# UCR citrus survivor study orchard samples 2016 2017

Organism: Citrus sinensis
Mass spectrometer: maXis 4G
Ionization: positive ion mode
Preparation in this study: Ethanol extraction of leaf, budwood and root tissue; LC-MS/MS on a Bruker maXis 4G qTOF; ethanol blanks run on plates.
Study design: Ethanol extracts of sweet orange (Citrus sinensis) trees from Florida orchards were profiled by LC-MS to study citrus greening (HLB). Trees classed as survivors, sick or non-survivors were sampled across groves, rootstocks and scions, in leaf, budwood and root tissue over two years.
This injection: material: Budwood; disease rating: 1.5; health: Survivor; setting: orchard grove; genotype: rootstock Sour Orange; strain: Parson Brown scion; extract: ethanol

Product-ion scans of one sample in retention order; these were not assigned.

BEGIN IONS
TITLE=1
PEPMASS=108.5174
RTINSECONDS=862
107.967 66
108.068 100
108.985 38
END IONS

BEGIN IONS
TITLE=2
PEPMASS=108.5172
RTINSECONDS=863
108.066 79
108.080 100
END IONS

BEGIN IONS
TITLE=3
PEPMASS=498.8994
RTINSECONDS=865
80.948 5
90.973 9
129.985 4
158.966 40
176.084 6
184.883 5
190.901 4
212.214 5
216.926 7
226.952 100
227.956 11
238.928 5
246.935 5
252.874 5
255.062 4
259.912 4
284.816 11
296.807 5
349.128 4
362.926 19
421.869 7
430.902 8
END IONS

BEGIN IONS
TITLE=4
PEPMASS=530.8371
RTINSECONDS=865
80.947 22
90.957 14
90.976 90
115.962 14
158.963 57
162.054 11
184.864 12
184.890 10
190.905 10
190.962 16
218.921 10
223.887 10
226.897 13
226.951 100
234.891 12
244.169 15
256.961 12
315.098 13
354.817 12
361.946 18
365.404 14
527.629 12
END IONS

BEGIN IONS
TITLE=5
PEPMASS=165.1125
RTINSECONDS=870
83.063 13
84.047 6
119.971 7
120.974 5
121.967 5
122.041 9
123.959 6
124.034 11
124.087 23
125.083 18
134.960 9
136.092 5
139.089 9
143.997 6
147.089 7
148.068 7
148.092 8
149.091 8
165.111 100
END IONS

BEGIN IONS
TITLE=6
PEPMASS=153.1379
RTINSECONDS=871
108.079 5
110.093 5
111.092 6
120.962 4
124.084 7
153.140 100
END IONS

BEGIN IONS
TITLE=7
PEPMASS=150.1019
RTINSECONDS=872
82.944 7
94.069 8
104.989 5
108.902 8
109.067 6
123.093 6
132.080 6
133.050 7
133.075 8
134.059 3
134.072 5
137.094 3
150.100 100
END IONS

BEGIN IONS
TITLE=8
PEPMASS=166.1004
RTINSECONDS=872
82.061 9
83.061 38
84.066 19
98.093 18
107.049 28
124.088 100
125.080 58
148.085 79
149.069 43
150.109 12
END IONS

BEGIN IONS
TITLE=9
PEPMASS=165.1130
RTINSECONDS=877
83.061 10
96.082 10
107.051 8
108.076 9
118.965 9
119.972 7
121.077 14
124.086 21
125.076 19
125.112 8
146.047 7
148.086 6
149.084 6
155.104 13
165.110 100
END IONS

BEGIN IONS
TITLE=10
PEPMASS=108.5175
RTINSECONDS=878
78.999 45
89.001 38
97.984 54
98.012 52
101.002 23
106.018 100
END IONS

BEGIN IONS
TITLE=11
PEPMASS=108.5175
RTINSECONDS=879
78.999 6
87.004 26
88.005 24
91.007 5
96.010 28
97.010 28
97.991 8
98.014 100
98.950 7
99.013 4
100.015 5
105.012 5
106.015 27
107.015 7
END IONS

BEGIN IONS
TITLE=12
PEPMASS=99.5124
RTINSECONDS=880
78.997 4
87.005 3
88.004 39
89.002 4
96.972 2
97.010 100
98.008 12
END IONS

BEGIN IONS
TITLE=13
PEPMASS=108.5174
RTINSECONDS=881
82.012 9
87.004 100
87.048 4
88.003 9
89.009 7
90.947 5
95.028 6
96.010 25
97.006 12
97.026 8
97.947 14
98.013 61
99.948 5
106.016 43
107.011 7
END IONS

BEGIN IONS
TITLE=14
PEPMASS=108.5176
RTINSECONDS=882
79.018 6
86.006 11
87.004 100
89.009 3
95.011 6
95.028 18
95.093 2
96.010 84
97.010 5
98.013 35
100.020 6
100.944 5
103.050 4
104.036 11
105.013 14
106.017 18
END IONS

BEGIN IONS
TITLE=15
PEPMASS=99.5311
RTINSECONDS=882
87.003 19
88.005 37
88.023 15
89.002 8
96.010 8
97.010 100
98.009 13
END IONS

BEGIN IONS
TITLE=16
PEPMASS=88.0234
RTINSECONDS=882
86.010 81
86.504 100
88.024 41
END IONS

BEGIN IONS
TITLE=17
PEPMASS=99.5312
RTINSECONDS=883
74.937 3
79.000 12
79.016 5
82.014 4
87.006 64
87.045 5
88.003 16
88.022 20
89.005 9
89.892 5
90.950 5
92.946 6
96.010 66
97.009 100
98.006 22
END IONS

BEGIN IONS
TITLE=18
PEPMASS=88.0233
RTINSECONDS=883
77.999 46
85.006 25
86.007 100
88.024 30
END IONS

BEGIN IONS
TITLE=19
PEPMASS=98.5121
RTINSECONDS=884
77.999 7
87.004 100
87.072 4
88.007 9
90.948 8
93.000 3
95.012 10
96.009 94
97.009 22
END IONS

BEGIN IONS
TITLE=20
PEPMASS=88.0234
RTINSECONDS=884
77.998 29
86.007 100
END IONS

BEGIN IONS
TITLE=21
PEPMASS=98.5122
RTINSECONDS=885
77.014 3
78.999 6
83.001 3
86.895 2
86.978 3
87.004 82
87.079 3
88.007 2
90.950 4
92.949 2
93.072 3
95.013 6
95.030 2
96.010 100
97.011 11
END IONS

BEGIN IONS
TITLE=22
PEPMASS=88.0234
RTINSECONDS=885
77.999 15
86.006 100
END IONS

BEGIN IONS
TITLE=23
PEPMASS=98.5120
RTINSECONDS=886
76.999 2
77.998 3
82.992 2
86.006 8
87.004 100
90.949 11
95.012 9
95.983 4
96.009 84
97.008 4
END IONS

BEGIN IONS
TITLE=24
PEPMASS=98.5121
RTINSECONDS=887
77.999 7
86.007 3
87.004 93
88.008 3
90.949 6
95.009 4
96.010 100
97.010 4
END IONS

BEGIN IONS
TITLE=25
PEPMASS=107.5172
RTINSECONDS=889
86.006 94
86.050 8
87.006 19
88.956 9
95.011 100
95.127 4
96.009 26
98.017 13
98.099 4
104.018 8
105.014 8
END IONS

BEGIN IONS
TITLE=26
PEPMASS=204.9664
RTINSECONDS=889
108.960 23
118.946 10
128.950 24
131.975 10
146.963 14
153.961 10
160.016 23
160.942 12
169.023 12
170.031 13
172.021 17
174.215 18
179.048 23
181.034 19
181.948 15
182.973 10
184.080 10
185.056 17
192.036 100
195.911 15
201.075 10
204.966 17
END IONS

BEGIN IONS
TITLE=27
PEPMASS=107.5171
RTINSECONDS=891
77.002 16
86.006 100
88.918 7
90.041 6
95.011 58
95.030 8
96.005 10
98.014 22
98.954 5
101.021 4
104.019 5
104.035 6
105.014 10
END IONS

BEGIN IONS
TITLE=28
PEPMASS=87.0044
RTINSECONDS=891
86.007 100
86.182 6
87.005 36
87.052 10
END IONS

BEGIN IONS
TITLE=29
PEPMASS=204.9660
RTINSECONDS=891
115.031 13
116.970 11
128.946 16
131.977 20
134.107 12
140.003 17
143.998 14
145.002 15
146.961 22
149.002 15
151.009 14
160.016 63
172.030 80
175.008 14
181.030 14
183.032 12
186.944 15
191.045 14
192.038 100
194.981 16
199.942 12
204.963 28
END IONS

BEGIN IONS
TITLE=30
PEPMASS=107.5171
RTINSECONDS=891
77.002 10
77.999 11
86.006 100
87.004 35
88.955 7
94.969 12
95.012 96
95.031 14
96.005 8
97.007 20
98.013 34
98.950 7
99.014 9
104.024 10
105.011 12
END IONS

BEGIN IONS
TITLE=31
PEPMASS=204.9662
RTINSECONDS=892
114.971 18
126.972 17
148.983 17
151.031 17
160.016 57
164.010 14
169.020 15
169.050 22
170.031 17
172.029 41
174.959 15
178.977 21
181.037 16
181.952 32
184.027 14
185.061 44
188.937 14
192.038 100
192.083 18
193.056 15
194.981 14
202.079 14
END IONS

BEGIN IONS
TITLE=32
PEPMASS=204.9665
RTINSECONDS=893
108.957 9
111.982 8
113.962 12
114.973 17
129.063 7
149.004 9
160.018 44
169.020 14
172.026 35
175.042 16
176.010 9
176.970 8
178.058 9
181.977 14
183.077 7
185.061 22
186.953 10
187.073 9
192.039 100
194.995 7
199.043 9
204.967 38
END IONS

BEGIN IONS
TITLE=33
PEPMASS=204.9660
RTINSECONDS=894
108.959 9
114.971 21
128.947 20
146.935 10
155.057 11
160.015 26
161.035 10
162.999 13
171.048 11
172.030 32
175.038 13
181.022 10
181.951 26
183.029 36
185.058 16
186.065 25
188.932 13
190.816 10
192.039 100
193.036 15
196.971 14
198.047 15
END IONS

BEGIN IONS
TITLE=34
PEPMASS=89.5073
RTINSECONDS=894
78.000 7
86.007 2
87.004 100
END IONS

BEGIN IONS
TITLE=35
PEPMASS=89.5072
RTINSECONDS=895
78.000 4
86.008 3
87.004 100
88.004 3
END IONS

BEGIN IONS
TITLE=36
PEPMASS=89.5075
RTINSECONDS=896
77.998 3
86.006 4
87.004 100
88.006 3
END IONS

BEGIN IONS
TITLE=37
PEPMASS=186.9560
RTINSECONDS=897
74.938 16
84.964 11
90.950 25
112.974 9
116.970 11
117.980 24
119.986 13
127.020 11
128.950 10
135.944 17
136.951 28
141.958 19
142.930 15
142.958 10
143.958 15
146.962 19
153.962 15
162.004 14
163.940 100
163.980 9
174.989 9
181.951 100
END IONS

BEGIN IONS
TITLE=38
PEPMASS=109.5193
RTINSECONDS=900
77.999 3
86.006 6
87.004 100
88.002 3
90.947 3
95.012 4
96.010 45
97.009 6
97.951 2
99.015 9
105.014 8
END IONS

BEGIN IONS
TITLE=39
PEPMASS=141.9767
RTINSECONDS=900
74.949 7
81.960 11
84.961 28
96.999 13
97.969 75
98.072 7
98.964 17
111.966 8
113.963 100
115.969 14
116.972 16
117.947 7
121.963 6
122.025 10
125.058 10
126.978 7
128.942 8
129.049 8
131.975 37
135.970 6
136.957 19
139.966 9
END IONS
